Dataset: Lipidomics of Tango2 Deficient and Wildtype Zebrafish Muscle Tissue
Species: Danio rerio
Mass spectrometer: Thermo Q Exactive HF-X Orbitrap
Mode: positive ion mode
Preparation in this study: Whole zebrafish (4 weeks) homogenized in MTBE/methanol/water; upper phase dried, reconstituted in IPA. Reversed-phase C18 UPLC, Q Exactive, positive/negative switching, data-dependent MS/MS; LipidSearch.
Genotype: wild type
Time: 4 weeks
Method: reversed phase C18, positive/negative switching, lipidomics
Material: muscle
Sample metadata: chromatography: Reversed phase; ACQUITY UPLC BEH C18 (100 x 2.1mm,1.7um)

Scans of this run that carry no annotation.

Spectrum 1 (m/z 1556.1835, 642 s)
125.0001 4
184.0735 100
185.0771 13
186.0780 4

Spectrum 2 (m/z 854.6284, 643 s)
86.0971 6
184.0737 100

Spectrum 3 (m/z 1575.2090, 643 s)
125.0001 4
184.0736 100
185.0771 16
186.0781 6

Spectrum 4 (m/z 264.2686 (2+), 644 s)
82.0658 5
96.0814 1
264.2689 100

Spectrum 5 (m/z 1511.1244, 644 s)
184.0736 100
185.0772 6
760.5870 3
761.5888 4

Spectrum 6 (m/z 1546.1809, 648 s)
184.0737 100
760.5866 5
786.6011 5

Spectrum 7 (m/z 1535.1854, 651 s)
184.0737 100
185.0771 6

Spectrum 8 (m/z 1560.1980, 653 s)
125.0002 4
184.0736 100
774.6027 3
786.6026 4

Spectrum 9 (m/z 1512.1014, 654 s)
105.0703 3
109.1013 7
119.0861 3
121.1018 6
123.1169 3
131.0859 3
133.1017 3
135.1166 5
184.0737 33
185.0770 3
203.1800 4
265.2526 8
301.6841 5
308.2948 4
339.2904 3
341.3053 31
577.5189 13
603.5359 100
627.5360 75
653.5502 15

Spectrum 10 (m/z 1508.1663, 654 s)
184.0736 100
748.5865 3
760.5852 3

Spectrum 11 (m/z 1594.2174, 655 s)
125.0002 4
184.0736 100
820.6230 5

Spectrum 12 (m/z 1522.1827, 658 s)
184.0736 100
748.5853 5
774.5997 5

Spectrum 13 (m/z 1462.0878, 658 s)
109.1018 6
121.1016 4
135.1173 5
184.0736 11
247.2424 4
265.2531 8
308.2950 5
577.5200 90
603.5356 100

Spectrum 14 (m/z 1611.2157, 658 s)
124.9998 3
184.0735 100
185.0770 6

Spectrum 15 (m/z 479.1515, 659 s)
97.0112 100
479.1519 8

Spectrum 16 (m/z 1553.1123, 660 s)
107.0860 6
109.1015 4
117.0706 5
119.0858 7
121.1014 6
125.0000 3
131.0858 6
133.1016 5
135.1170 3
145.1018 4
184.0736 74
185.0774 11
186.0780 4
294.3157 12
295.3203 3
307.3004 9
385.2742 100
386.2773 38
392.2929 34
393.2963 10
635.5383 4
636.5463 3

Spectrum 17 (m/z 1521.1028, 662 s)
109.1016 3
125.0001 3
184.0736 100
185.0773 8
294.3155 3
385.2740 29
386.2773 12
392.2928 10
603.5355 38
604.5388 30

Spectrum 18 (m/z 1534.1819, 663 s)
125.0001 3
184.0737 100
760.5862 4
774.6028 4

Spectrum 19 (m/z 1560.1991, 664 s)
125.0002 3
184.0736 100

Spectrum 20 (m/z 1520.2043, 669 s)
125.0001 3
184.0736 100
746.6078 3

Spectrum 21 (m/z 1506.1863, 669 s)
184.0736 100
746.6069 4

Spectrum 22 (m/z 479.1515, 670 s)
97.0112 100
479.1520 7

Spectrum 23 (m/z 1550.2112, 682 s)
125.0001 3
184.0736 100
762.6012 4
788.6185 4

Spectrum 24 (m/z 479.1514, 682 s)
97.0112 100
479.1520 8

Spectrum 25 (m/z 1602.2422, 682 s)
125.0001 3
184.0736 100
788.6171 4
814.6331 4

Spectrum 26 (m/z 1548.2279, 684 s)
184.0736 100
760.6116 3
788.6169 3

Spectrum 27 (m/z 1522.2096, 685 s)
184.0736 100

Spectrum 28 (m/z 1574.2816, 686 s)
125.0001 4
184.0736 100
185.0771 5
198.0892 3

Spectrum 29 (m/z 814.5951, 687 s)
86.0971 8
125.0003 3
184.0736 100
333.2786 3

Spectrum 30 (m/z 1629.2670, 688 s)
125.0001 4
184.0736 100
185.0772 6
673.5762 3
674.5808 4

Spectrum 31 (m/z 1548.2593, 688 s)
125.0002 3
184.0736 100
185.0772 4

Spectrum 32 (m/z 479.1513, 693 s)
97.0112 100
479.1523 8

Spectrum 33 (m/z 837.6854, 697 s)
86.0970 6
184.0735 100
215.0337 3

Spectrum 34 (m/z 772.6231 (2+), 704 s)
86.0970 6
184.0736 100
631.5677 4

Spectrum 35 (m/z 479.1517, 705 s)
97.0112 100
479.1521 8

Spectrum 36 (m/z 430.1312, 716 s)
97.0112 100
430.1316 6

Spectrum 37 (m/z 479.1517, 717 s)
97.0112 100
479.1518 8

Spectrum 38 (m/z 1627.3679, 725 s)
125.0001 4
184.0737 100
185.0772 5

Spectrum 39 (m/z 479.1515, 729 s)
97.0112 100
479.1521 8

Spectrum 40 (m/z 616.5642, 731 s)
60.9286 1
60.9318 1
215.0094 8
264.2685 4
616.5642 100
